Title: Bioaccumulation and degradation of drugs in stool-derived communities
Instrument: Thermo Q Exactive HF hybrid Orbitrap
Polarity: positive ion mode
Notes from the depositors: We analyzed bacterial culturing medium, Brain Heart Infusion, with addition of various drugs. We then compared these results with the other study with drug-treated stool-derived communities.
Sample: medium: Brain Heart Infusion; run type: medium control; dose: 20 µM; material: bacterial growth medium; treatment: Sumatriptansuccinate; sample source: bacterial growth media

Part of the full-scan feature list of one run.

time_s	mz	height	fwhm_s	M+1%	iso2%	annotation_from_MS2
20	144.9821	2.0e8	1	4	45
20	214.0896	1.1e8	1	10	4
20	113.9639	3.0e7	2	2	2
20	103.9559	1.7e7	1	-	-
20	97.9691	1.5e7	1	2	-
20	114.0915	1.4e7	1	5	-
20	121.9663	1.3e7	1	-	-
20	105.9540	6.7e6	1	-	-
20	139.9633	6.5e6	2	3	12
20	123.9645	5.5e6	1	-	-
21	287.8889	3.3e7	2	7	9
21	159.9692	2.3e7	2	-	-
21	305.8994	1.4e7	2	7	9
21	328.9155	2.3e7	3	9	11
21	184.9856	1.7e7	6	5	38
21	163.1329	9.1e6	13	9	-
21	139.9879	5.7e6	6	5	32
21	182.9852	1.2e8	7	-	-
21	180.9898	7.1e6	7	-	-
22	589.3970	1.2e7	2	39	9	C33H57N4OS2+
23	385.2455	5.1e7	2	19	9	C19H37N4S2+
23	569.4060	7.0e6	2	42	8
24	459.2405	6.4e6	2	25	-
24	431.2092	5.7e6	2	-	-
25	137.1074	1.8e7	2	-	-	C8H13N2+
25	199.1126	9.5e6	2	10	-
25	390.3216	9.5e6	2	24	-
25	437.1936	7.9e6	1	-	-
25	327.2531	5.3e6	2	-	-
25	432.2384	1.3e8	2	26	4
25	415.2117	5.5e7	2	27	5
25	460.2697	2.0e7	2	30	-	C26H38NO6+
25	362.2902	8.8e6	2	21	-
25	119.0857	6.7e6	2	-	-
25	123.0919	2.0e7	2	8	-
25	84.0812	6.4e6	1	-	-
25	183.9891	5.5e6	7	-	-
26	211.1442	1.2e8	2	12	1
26	109.0763	8.8e7	2	6	-	C6H9N2+
26	110.0203	3.4e7	2	-	-
26	141.9587	3.1e7	2	-	-
26	328.9155	2.6e7	2	9	11
26	352.0956	1.4e7	2	15	-
26	461.2946	1.3e7	2	27	-
26	287.8889	1.3e7	2	8	-
26	138.9954	1.2e7	7	-	-
26	132.1020	1.0e7	6	-	-
26	102.1281	9.8e6	3	6	-	C6H16N+
26	105.0371	8.9e6	1	-	-
26	111.0920	7.8e6	2	7	-
26	265.0973	7.4e6	2	14	-
26	180.1020	6.7e6	2	10	-
26	167.1180	6.5e6	3	9	-
26	154.9903	5.7e6	7	-	-
26	245.1286	7.2e7	2	15	-
26	197.1286	4.5e7	3	10	-
26	121.0684	2.5e7	2	-	-	C5H13OS+
26	345.0534	8.0e6	3	17	-
26	60.0449	7.0e6	8	-	-
26	305.8995	6.2e6	3	-	-
27	229.1006	2.4e7	3	11	3	C10H17N2O2S+
27	144.0478	7.2e6	5	-	-
27	284.1395	5.3e6	2	-	-
27	152.0707	9.0e6	3	8	-	C8H10NO2+
27	156.1020	8.4e6	4	10	-	C8H14NO2+
27	110.0603	7.5e6	1	-	-	C6H8NO+
27	165.1023	1.4e7	2	9	-	C9H13N2O+
27	132.1020	1.3e7	8	-	-
27	153.1023	1.3e7	6	9	-	C8H13N2O+
27	338.0798	7.3e6	6	15	-
27	329.0254	5.1e6	3	13	-
28	114.0916	5.0e6	7	-	-
28	142.0863	1.1e7	7	7	-
28	96.0447	5.0e6	1	8	-
28	144.9822	1.8e7	5	-	-
30	196.1697	2.0e7	118	12	-	C12H22NO+
30	198.1853	8.4e6	15	12	-
30	197.0008	5.7e6	2	-	-
30	125.0711	5.3e6	8	-	-	C6H9N2O+
30	241.1547	1.2e7	3	13	-	C12H21N2O3+
31	98.5123	6.5e6	2	-	-
31	114.0552	4.9e6	2	-	-	C5H8NO2+
31	139.0866	3.4e7	4	7	-	C7H11N2O+
31	93.0372	2.5e7	3	3	4
31	110.0203	1.1e7	5	-	-
31	202.1438	7.5e6	2	10	-	C10H20NO3+
32	195.1129	1.2e7	4	10	-	C10H15N2O2+
32	309.0870	5.1e6	2	18	-
32	79.0216	1.5e7	1	-	-
32	227.1390	9.3e6	4	11	-	C11H19N2O3+
32	181.0972	5.6e6	4	11	-	C9H13N2O2+
32	86.0604	2.1e7	3	5	-
32	430.2008	1.2e7	2	20	-	C19H32N3O6S+
32	98.5124	6.3e6	2	-	-
33	81.0174	1.0e7	1	-	-
33	114.0552	7.1e6	2	6	-	C5H8NO2+
33	100.0760	9.8e7	4	5	-
33	219.9726	5.6e7	2	4	4
33	261.1234	1.1e7	2	17	-	cyclo(tyrosyl-prolyl), C14H16N2O3 [M+H]+
33	361.0481	5.4e6	2	15	-
34	79.0216	1.6e9	1	-	-
34	178.9460	1.8e7	3	-	-
34	135.4994	7.0e6	2	-	-
34	252.1231	4.9e6	4	-	-	C13H18NO4+
35	79.0216	5.2e9	2	-	-
35	81.0174	3.2e8	2	3	-
35	256.9599	7.2e7	6	-	-
35	80.0210	5.1e7	3	-	-
35	144.9878	2.7e7	4	-	-
36	258.9551	5.6e6	7	-	-
36	61.0112	2.1e7	8	-	-
36	158.0346	1.3e7	5	-	-
36	120.0479	1.1e7	9	-	-
36	79.0216	5.5e9	2	3	6
36	157.0352	9.4e8	5	4	9	C4H13O2S2+
36	80.0210	5.1e7	5	4	-
36	101.0034	5.5e6	4	-	-
37	63.9982	2.8e7	7	-	-
37	79.0216	5.5e9	2	3	-
38	157.0432	5.3e6	4	-	-
38	81.0257	1.3e7	2	-	-
39	123.0554	8.8e7	4	7	-	Nicotinamide, C6H6N2O [M+H]+
39	79.0216	4.0e9	4	-	-
40	273.9500	5.6e6	4	-	-
40	79.0217	3.4e9	2	-	-
40	110.0603	3.5e7	8	6	-	C6H8NO+
40	183.1128	5.9e6	7	16	-	C9H15N2O2+
41	261.1234	2.1e7	4	16	-	cyclo(tyrosyl-prolyl), C14H16N2O3 [M+H]+
41	218.1387	6.6e6	7	14	-	C10H20NO4+
41	199.1078	8.4e6	4	11	-
41	167.0815	5.7e6	3	-	-	C8H11N2O2+
42	126.0551	8.8e6	5	-	-	C6H8NO2+
42	169.0972	6.5e6	5	-	-	C8H13N2O2+
43	79.0087	1.5e7	5	-	-
43	86.0605	3.2e7	3	4	-
43	146.0812	2.2e7	3	7	-
43	155.0816	7.6e6	3	8	-
45	193.1700	7.3e6	6	14	-	C12H21N2+
45	80.0253	1.4e7	2	-	-
45	80.0212	5.3e6	2	-	-
47	179.1544	1.5e7	6	11	-
47	314.2075	1.3e7	5	15	2
47	98.0604	7.0e6	4	5	-
47	182.1289	6.8e6	8	-	-
47	205.1701	4.8e6	6	-	-
47	110.0203	5.4e6	21	-	-
48	79.0217	3.3e8	3	3	-
48	185.0970	5.3e6	4	9	-
49	182.9852	2.9e7	15	5	-
49	102.1281	1.1e7	4	-	-	C6H16N+
49	140.0707	9.7e6	8	7	-	C7H10NO2+
49	213.1387	9.7e6	6	15	12	C14H17N2+
49	141.9587	9.3e6	15	-	-
49	165.1387	2.6e7	6	10	-	C10H17N2+
49	151.1230	1.7e7	2	-	-	C9H15N2+
49	191.1543	9.6e6	4	14	-	C12H19N2+
50	124.0871	6.2e6	10	-	-	C6H10N3+
50	293.1132	6.5e6	4	-	-
51	199.1230	1.0e7	6	15	-	C13H15N2+
51	185.0921	7.3e6	5	10	-
51	81.0174	8.2e6	7	-	-
51	157.0972	6.0e6	5	8	-	C7H13N2O2+
52	151.1230	3.1e7	2	-	-	C9H15N2+
52	132.1022	9.4e6	3	-	-
52	250.1163	6.7e6	5	11	-
52	298.0969	8.8e7	6	12	4	5'-methylthioadenosine, C11H15N5O3S [M+H]+
53	228.1343	6.5e7	6	10	1	C10H18N3O3+
53	211.1078	1.3e7	5	10	-	C10H15N2O3+
53	124.0871	6.7e6	4	-	-	C6H10N3+
53	213.1234	5.9e6	10	10	-	C10H17N2O3+
53	151.1230	3.5e7	4	9	-	C9H15N2+
55	243.1341	9.8e6	5	12	2	C11H19N2O4+
56	185.1074	1.2e7	6	11	-	C12H13N2+
56	262.1187	6.2e6	6	16	-	C13H16N3O3+
56	186.0761	6.1e6	7	9	-	C8H12NO4+
56	61.0402	5.8e6	4	-	-
58	220.1180	5.7e7	4	10	1	C9H18NO5+
58	183.0916	6.1e6	4	-	-
58	242.1000	6.0e6	4	11	-
59	264.1320	1.2e7	9	11	-
60	242.1499	6.8e7	9	9	2
60	199.1078	3.6e7	7	10	1	C9H15N2O3+
60	225.1234	1.3e7	9	13	-	C11H17N2O3+
60	255.0063	5.3e6	6	10	10
60	132.1020	2.1e7	11	7	-	C6H14NO2+
61	411.2603	2.1e7	8	24	-	C20H35N4O5+
61	175.1078	1.2e7	5	8	-
61	330.2024	1.1e7	11	16	2	C15H28N3O5+
61	124.0871	8.0e6	8	-	-	C6H10N3+
61	276.1344	7.2e6	7	16	-	C14H18N3O3+
61	88.1125	5.2e6	9	-	-
62	185.0921	1.2e7	6	9	-	C8H13N2O3+
62	79.0217	7.3e7	4	-	-
62	124.0395	3.4e7	5	6	-	C6H6NO2+
64	79.0217	6.1e7	2	-	-
64	214.1186	1.1e7	7	-	-	C9H16N3O3+
64	427.2553	8.5e6	9	21	-
64	102.1280	1.0e7	4	-	-	C6H16N+
65	227.1027	4.1e7	4	11	1	C10H15N2O4+
65	140.0819	8.5e6	6	6	-	C6H10N3O+
65	209.0921	8.2e6	9	12	-	C10H13N2O3+
65	246.0908	5.6e6	6	-	-	C9H16N3O3S+
67	150.0775	6.9e6	7	-	-
67	229.1183	4.9e6	6	-	-	C10H17N2O4+
67	195.1493	5.5e6	10	12	-	C11H19N2O+
68	79.0217	5.4e7	5	-	-
68	137.1074	2.7e7	3	-	-	C8H13N2+
68	178.1339	1.0e7	6	10	-	C10H16N3+
69	170.0812	2.2e7	7	8	1	C8H12NO3+
69	124.0871	8.1e6	7	-	-	C6H10N3+
69	171.0764	6.2e6	4	5	-
69	195.0765	2.2e7	7	9	-	C9H11N2O3+
70	212.1030	5.8e7	7	10	-	C9H14N3O3+
70	226.1187	1.7e7	7	12	-	C10H16N3O3+
70	184.1081	1.1e7	8	9	-	C8H14N3O2+
71	181.0972	8.6e6	8	11	-	C9H13N2O2+
71	245.0955	5.8e7	8	11	4	C10H17N2O3S+
71	137.1074	3.6e7	3	9	-	C8H13N2+
71	124.0871	8.9e6	4	-	-	C6H10N3+
73	79.0217	4.7e7	7	-	-
73	137.1074	3.5e7	3	-	-	C8H13N2+
73	149.1074	8.9e6	7	9	-	C9H13N2+
73	88.1125	7.2e6	10	6	-
74	276.1344	4.1e7	9	14	1	C14H18N3O3+
74	228.1343	7.9e6	9	-	-	C10H18N3O3+
74	259.1078	4.8e6	8	-	-
76	86.0605	9.9e6	5	4	-	C4H8NO+
76	147.0765	9.1e6	4	5	-
77	206.1024	1.5e7	7	9	-	C8H16NO5+
79	124.0871	1.0e7	11	-	-	C6H10N3+
80	183.1129	7.0e6	12	-	-
80	167.1180	5.7e6	9	-	-	C9H15N2O+
81	79.0217	4.0e7	17	-	-
82	123.0918	3.0e7	8	7	-	C7H11N2+
82	118.0865	7.8e6	64	-	-
83	227.1027	2.7e7	4	11	1
83	135.0918	7.8e6	7	10	-
83	427.2553	7.1e6	6	21	4	C20H35N4O6+
85	158.0812	2.4e7	6	8	-	C7H12NO3+
85	212.1030	4.9e7	8	10	1	C9H14N3O3+
85	88.1125	5.8e6	2	-	-
87	124.0871	1.1e7	7	-	-	C6H10N3+
87	132.1020	8.9e6	4	-	-
88	74.0969	5.5e6	25	-	-
91	184.0638	1.6e7	8	5	5	C5H14NO4S+
93	245.0955	1.4e7	10	-	-	C10H17N2O3S+
93	479.1995	1.1e7	7	25	-
93	88.1125	1.0e7	12	6	-	C5H14N+
93	74.0361	8.5e6	11	-	-
93	299.1421	7.6e6	10	-	-
94	124.0871	1.1e7	4	8	-	C6H10N3+
94	296.1426	1.1e9	11	15	4	sumatriptan, C14H21N3O2S [M+H]+
94	74.0347	1.2e7	11	-	-
95	105.0702	6.7e6	2	-	-	C8H9+
95	226.1186	6.5e6	8	11	-	C10H16N3O3+
96	109.0763	1.9e7	15	7	-	C6H9N2+
96	102.1280	7.6e6	11	-	-	C6H16N+
96	136.0618	2.7e8	2	-	-
97	132.1020	1.0e7	10	-	-
97	328.1868	1.0e7	5	15	-	C15H26N3O5+
97	153.1023	7.3e6	7	8	-	C8H13N2O+
98	485.2609	8.9e6	4	24	4
98	243.1340	5.9e7	5	12	1
98	378.1886	1.0e7	4	15	-
98	136.0618	3.8e8	4	5	-
98	79.0217	3.0e7	9	-	-
98	137.0651	2.1e7	4	2	-
98	137.0589	7.2e6	4	5	-
99	122.0966	2.1e7	5	8	-	C8H12N+
99	105.0702	2.5e7	5	8	-	C8H9+
100	194.1652	7.8e6	6	12	-	C11H20N3+
100	88.1124	5.0e6	3	-	-	C5H14N+
100	219.0798	1.5e7	4	7	4	C8H15N2O3S+
100	186.0873	5.0e6	4	8	-	C7H12N3O3+
101	272.1003	1.3e7	3	10	-
101	159.0277	5.0e6	3	5	-
101	74.0969	5.0e6	2	-	-
101	102.1280	1.2e7	6	-	-	C6H16N+
102	137.0458	1.9e8	2	5	-
102	60.0449	5.0e6	2	-	-
102	404.1426	3.5e7	2	17	2
102	206.1024	1.3e7	6	9	-	C8H16NO5+
102	132.1020	8.5e6	10	-	-
103	164.0819	3.1e7	4	9	-	C8H10N3O+
103	200.1030	9.7e6	4	10	-	C8H14N3O3+
103	67.0252	5.5e6	4	-	-
103	268.1040	4.8e8	4	11	1	C10H14N5O4+
103	250.1047	9.9e6	2	10	-
103	60.0450	6.1e6	18	-	-
103	183.0764	6.1e6	4	11	-
104	114.0663	1.0e9	2	6	-	C4H8N3O+
104	223.1441	5.7e6	4	11	-	C12H19N2O2+
105	95.0607	1.7e7	2	5	-
105	115.0634	1.5e7	2	-	-
105	84.0812	9.8e6	7	-	-	C5H10N+
105	88.1125	7.2e6	12	-	-	C5H14N+
105	381.1630	4.9e6	4	19	-
105	227.1251	3.1e8	3	9	-	C8H15N6O2+
105	99.0920	6.0e6	4	-	-	C5H11N2+
105	228.1222	5.6e6	4	-	-
106	115.0697	5.4e7	2	2	-
106	114.0711	8.7e6	4	-	-
106	117.0852	7.6e6	3	-	-
106	95.0607	1.3e7	2	-	-
106	129.1024	1.2e7	4	-	-	C6H13N2O+
106	114.0701	9.9e6	4	-	-
106	114.0893	6.9e6	2	-	-
106	114.0446	5.8e6	2	-	-
106	172.1193	5.4e6	4	-	-	C6H14N5O+
107	214.0897	4.6e7	49	10	4
107	102.1281	1.7e7	12	6	-	C6H16N+
107	86.0968	1.2e7	2	5	-	C5H12N+
107	84.0812	1.0e7	6	7	-	C5H10N+
108	104.1072	2.3e9	2	0	-	C5H14NO [M]+
108	113.1637	1.7e7	4	-	-
109	105.1106	1.3e8	4	3	-
109	167.0928	8.4e6	5	10	-
109	104.1072	2.3e9	3	0	-	C5H14NO [M]+
109	167.1179	5.0e6	5	13	-
111	139.0867	5.0e6	3	9	-	C7H11N2O+
111	312.1377	7.7e6	2	20	-
112	409.2448	5.0e6	4	24	-	C20H33N4O5+
112	124.0871	1.2e7	17	7	-	C6H10N3+
112	88.1125	9.1e6	3	-	-
112	140.0819	8.1e6	4	6	-
112	211.1191	6.5e6	3	9	-	C9H15N4O2+
113	79.0217	1.8e7	12	-	-
113	194.1653	1.7e7	4	12	-	C11H20N3+
113	602.2647	6.6e6	7	32	8	C29H40N5O7S+
114	277.1185	1.1e7	4	16	-
114	166.0725	1.6e7	3	6	-
114	154.0724	1.4e7	3	6	-	C5H7N5O [M+H]+
114	358.2703	1.0e7	3	18	2
114	314.1712	8.1e6	4	13	-	C14H24N3O5+
114	340.1870	6.0e6	5	19	-
114	292.1293	1.1e7	2	15	-	C14H18N3O4+
114	156.1133	6.0e6	2	7	-	C7H14N3O+
114	88.0761	5.3e6	2	6	-
115	273.1599	4.9e6	2	18	-	C16H21N2O2+
115	85.1326	4.8e7	2	2	-
115	279.1705	1.9e7	3	16	2
115	457.2296	1.5e7	3	22	3	C20H33N4O8+
116	229.1184	7.8e7	4	11	1	C10H17N2O4+
116	174.1126	8.5e6	3	7	-	C8H16NO3+
116	121.0650	7.4e6	2	12	-	C8H9O+
117	316.1293	1.9e7	3	-	-
117	74.0717	1.1e7	1	-	-
118	376.2233	1.4e7	6	21	2
118	255.1704	1.7e7	3	13	-
118	183.1129	1.4e7	2	10	-
118	209.1286	1.1e7	2	10	-	C11H17N2O2+
118	126.0664	5.7e6	2	-	-
119	194.1653	1.7e7	2	11	-	C11H20N3+
119	90.0917	5.1e6	2	6	-
119	74.0718	3.9e7	2	2	-
119	79.0217	1.4e7	2	-	-
120	251.1503	2.7e8	3	13	1
120	130.0976	2.5e8	3	5	4	C5H12N3O+
120	112.0872	2.7e7	3	5	-
120	344.2546	1.3e7	4	-	-
120	289.1547	8.1e6	2	17	-
120	211.1442	7.7e6	4	12	-
120	496.2769	4.2e7	3	24	4	C23H38N5O7+
120	70.0656	2.5e7	3	4	-
120	127.1231	1.9e7	3	6	-
120	84.0812	7.8e6	3	7	-	C5H10N+
121	317.1344	8.6e6	7	-	-	C13H21N2O7+
122	112.0508	5.0e7	2	4	-
122	308.1718	1.9e7	3	14	2
122	74.0605	1.3e7	1	-	-
122	245.1860	1.7e8	2	13	1	C12H25N2O3+
122	342.2389	1.2e7	7	17	-	diprotin A, C17H31N3O4 [M+H]+
122	132.1020	9.7e6	6	-	-
122	180.1496	7.9e6	3	11	-	C10H18N3+
122	356.2293	6.5e6	2	15	-
122	197.1285	5.5e6	3	9	-	C10H17N2O2+
122	473.2763	3.3e7	3	28	4	C25H37N4O5+
123	74.0605	3.4e7	2	3	-
123	889.4821	1.2e7	5	52	14
123	265.1548	7.9e6	2	15	-
123	318.2177	6.8e6	2	21	-
124	285.1347	2.5e7	2	15	-
124	237.1346	7.8e6	3	11	-	C11H17N4O2+
125	308.1717	1.4e7	2	15	-
125	242.1135	6.7e6	2	11	-	C10H16N3O4+
125	269.1067	1.5e7	2	11	3	C11H17N4O2S+
125	330.2388	9.2e6	3	16	-
125	636.3393	5.2e6	3	39	9	C34H46N5O7+
126	279.1704	2.7e7	2	15	1
126	261.0905	1.4e7	3	11	4	C10H17N2O4S+
126	318.1813	5.8e6	3	18	-
126	427.2916	2.6e7	3	25	4	C21H39N4O5+
126	505.3022	1.3e7	2	27	6
126	263.1424	7.7e6	3	11	4	C11H23N2O3S+
127	79.0216	1.3e7	2	-	-
127	137.0458	8.6e6	3	-	-
127	241.1546	5.4e6	2	12	-	C12H21N2O3+
127	230.1134	4.8e6	3	-	-
127	160.1332	1.7e7	3	9	-	C8H18NO2+
127	661.4035	6.2e6	2	39	-	C32H53N8O7+
